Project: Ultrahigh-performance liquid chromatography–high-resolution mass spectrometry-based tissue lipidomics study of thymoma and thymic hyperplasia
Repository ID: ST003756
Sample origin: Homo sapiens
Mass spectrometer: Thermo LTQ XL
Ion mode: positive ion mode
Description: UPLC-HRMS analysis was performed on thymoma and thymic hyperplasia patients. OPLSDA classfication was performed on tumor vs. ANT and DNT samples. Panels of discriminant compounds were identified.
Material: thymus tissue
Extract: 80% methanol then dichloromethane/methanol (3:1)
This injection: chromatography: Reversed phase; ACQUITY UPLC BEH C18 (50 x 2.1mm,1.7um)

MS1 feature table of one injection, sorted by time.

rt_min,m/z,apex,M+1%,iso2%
8.40,168.016,3.1e3,-,-
8.40,198.124,3.1e3,-,-
8.40,198.087,2.8e3,-,-
8.42,639.494,1.3e4,41,-
8.42,811.564,5.3e3,-,-
8.42,205.086,3.7e3,-,-
8.42,783.637,3.6e3,-,-
8.42,767.577,2.9e3,-,-
8.42,284.295,2.9e3,-,-
8.43,810.537,6.1e3,-,-
8.43,424.778,3.7e3,-,-
8.43,617.511,3.1e3,-,-
8.45,786.630,6.6e3,-,-
8.45,385.341,6.2e3,-,-
8.45,428.391,3.9e3,-,-
8.45,618.461,3.2e3,-,-
8.46,380.316,4.5e3,-,-
8.46,921.858,4.1e3,-,-
8.46,151.061,3.6e3,-,-
8.48,200.038,7.3e3,-,-
8.48,810.650,6.4e3,-,-
8.48,157.133,3.1e3,-,-
8.50,966.340,3.9e3,-,-
8.50,294.982,3.1e3,-,-
8.50,138.091,3.1e3,-,-
8.50,797.623,3.0e3,-,-
8.50,637.558,2.9e3,-,-
8.51,111.055,4.1e3,-,-
8.51,128.070,3.8e3,-,-
8.51,777.562,3.5e3,-,-
8.53,383.400,2.8e3,-,-
8.55,734.604,6.9e3,-,-
8.55,786.567,5.3e3,-,-
8.55,386.359,3.9e3,-,-
8.55,809.650,3.5e3,-,-
8.56,178.159,3.8e3,-,-
8.56,429.377,3.6e3,-,-
8.58,756.589,1.4e4,45,-
8.58,818.605,3.6e3,-,-
8.58,676.679,2.9e3,-,-
8.60,384.337,1.6e4,-,-
8.60,384.325,4.6e3,-,-
8.60,200.033,3.8e3,-,-
8.61,279.093,3.9e3,-,-
8.61,722.509,3.3e3,-,-
8.61,811.630,3.3e3,-,-
8.61,136.061,3.2e3,-,-
8.61,270.207,3.1e3,-,-
8.61,409.017,2.9e3,-,-
8.63,429.415,1.5e4,-,-
8.63,429.394,1.1e4,30,-
8.63,102.126,1.1e4,-,-
8.63,795.607,9.6e3,-,-
8.63,385.359,4.8e3,-,-
8.63,121.124,4.4e3,-,-
8.63,151.096,2.8e3,-,-
8.65,429.476,4.1e3,-,-
8.66,582.592,3.1e4,34,-
8.66,198.124,2.8e3,-,-
8.70,338.322,4.1e3,-,-
8.70,618.430,3.1e3,-,-
8.73,902.576,5.0e3,-,-
8.73,384.370,4.6e3,-,-
8.73,181.102,2.9e3,-,-
8.75,786.534,1.2e4,-,-
8.75,786.692,9.0e3,48,-
8.75,786.472,6.4e3,-,-
8.75,787.661,6.0e3,-,-
8.75,786.460,4.9e3,-,-
8.75,273.494,4.7e3,-,-
8.75,612.189,3.4e3,-,-
8.75,942.560,3.3e3,-,-
8.75,786.437,3.0e3,-,-
8.75,232.049,2.8e3,-,-
8.76,740.550,3.1e3,-,-
8.78,808.581,1.8e4,65,-
8.78,338.327,6.4e3,-,-
8.78,870.552,5.4e3,71,-
8.78,116.107,5.2e3,-,-
8.78,283.019,4.2e3,-,-
8.78,966.295,3.9e3,-,-
8.78,761.550,3.4e3,-,-
8.78,781.637,3.2e3,-,-
8.78,229.199,3.1e3,-,-
8.80,752.559,1.5e4,57,-
8.80,412.777,8.4e3,53,-
8.80,787.679,7.9e3,-,-
8.80,429.463,5.7e3,-,-
8.80,787.524,4.8e3,-,-
8.80,429.372,4.7e3,-,-
8.80,760.657,4.4e3,-,-
8.80,196.904,4.3e3,-,-
8.80,160.181,3.9e3,-,-
8.80,391.291,3.5e3,-,-
8.80,797.590,2.9e3,-,-
8.81,738.543,2.4e4,40,-
8.81,196.653,8.5e3,-,-
8.81,152.070,6.2e3,-,-
8.81,902.566,5.5e3,74,-
8.81,786.513,4.3e3,-,-
